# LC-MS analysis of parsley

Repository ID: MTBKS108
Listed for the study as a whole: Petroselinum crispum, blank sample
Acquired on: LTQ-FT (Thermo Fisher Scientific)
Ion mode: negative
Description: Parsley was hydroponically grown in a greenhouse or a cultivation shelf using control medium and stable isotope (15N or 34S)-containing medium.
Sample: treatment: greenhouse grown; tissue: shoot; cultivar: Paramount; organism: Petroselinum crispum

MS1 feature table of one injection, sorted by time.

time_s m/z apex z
2898 850.0348 2.9e4 -
2898 1105.0365 2.7e4 -
2898 789.3217 2.3e4 -
2898 1004.5796 2.0e4 -
2898 409.2867 1.9e4 -
2898 920.8701 1.9e4 -
2900 962.2552 5.1e4 -
2900 552.5430 4.4e4 -
2900 673.2270 3.4e4 -
2900 677.0272 3.3e4 -
2900 480.4956 2.9e4 -
2900 674.4890 2.9e4 -
2900 789.3360 2.9e4 -
2900 502.3131 2.7e4 -
2900 526.2446 2.5e4 -
2900 356.4831 2.5e4 -
2900 581.6413 2.4e4 -
2900 520.4673 2.3e4 2
2900 671.9710 2.2e4 -
2900 479.8543 1.9e4 -
2902 605.1370 7.8e4 -
2902 843.1050 6.0e4 -
2902 581.6006 5.9e4 -
2902 650.0193 5.5e4 -
2902 562.9563 5.4e4 -
2902 964.8355 5.3e4 -
2902 614.7442 5.2e4 -
2902 517.7213 4.9e4 -
2902 1120.6264 4.5e4 -
2902 561.2002 4.4e4 -
2902 613.9087 4.4e4 -
2902 750.2110 4.4e4 -
2902 480.4612 4.3e4 -
2902 748.6504 4.1e4 -
2902 1124.1259 3.9e4 -
2902 1381.2475 3.9e4 -
2902 560.3262 3.9e4 -
2902 747.0956 3.9e4 -
2902 563.8385 3.7e4 -
2902 409.2808 3.0e4 -
2902 519.2155 3.0e4 2
2902 442.0232 2.9e4 -
2902 675.7558 2.9e4 -
2902 520.7183 2.7e4 -
2902 334.8675 2.6e4 -
2902 483.0755 2.6e4 -
2902 482.1046 2.5e4 -
2902 562.0769 2.5e4 -
2902 502.3001 2.3e4 -
2902 649.1017 2.3e4 1
2902 966.1299 2.3e4 -
2902 381.0567 2.3e4 -
2902 615.7958 2.3e4 -
2902 259.8663 2.2e4 -
2902 610.5732 2.1e4 -
2902 518.4676 1.8e4 2
2904 613.8984 3.8e4 -
2904 1127.6475 3.8e4 -
2904 1122.3735 3.2e4 -
2904 1125.8841 3.1e4 -
2904 690.6323 3.0e4 -
2904 649.1090 2.8e4 -
2904 846.0775 2.4e4 1
2904 841.1342 2.3e4 -
2904 517.3498 2.2e4 -
2904 560.7629 2.1e4 -
2907 526.2315 7.4e4 -
2907 613.9351 6.1e4 -
2907 526.2253 5.0e4 -
2907 1255.3024 4.9e4 1
2907 959.6887 4.4e4 -
2907 409.2905 2.8e4 -
2907 736.7033 2.7e4 -
2907 974.1790 2.4e4 -
2907 520.3419 2.2e4 -
2907 502.3052 2.1e4 -
2907 315.7413 1.9e4 -
2909 581.6232 7.7e4 -
2909 650.0474 6.5e4 -
2909 1381.3007 4.1e4 -
2909 1105.0554 3.7e4 -
2909 1004.5997 2.5e4 -
2909 381.0676 2.3e4 -
2911 650.1231 3.0e4 -
2911 1354.0136 2.2e4 -
2911 1348.9372 2.0e4 -
2911 1302.2074 2.0e4 -
2911 1343.9002 1.9e4 -
2913 480.4700 5.2e4 -
2913 736.7155 5.1e4 -
2913 690.6717 5.0e4 -
2913 850.0519 3.3e4 -
2913 334.8783 2.5e4 -
2915 1299.7279 8.0e4 1
2915 480.4619 2.1e4 -
2917 1299.3652 2.4e4 -
2919 489.1983 4.2e4 -
2919 443.1930 2.6e4 -
2921 526.2146 6.7e4 -
2921 1093.3424 4.2e4 1
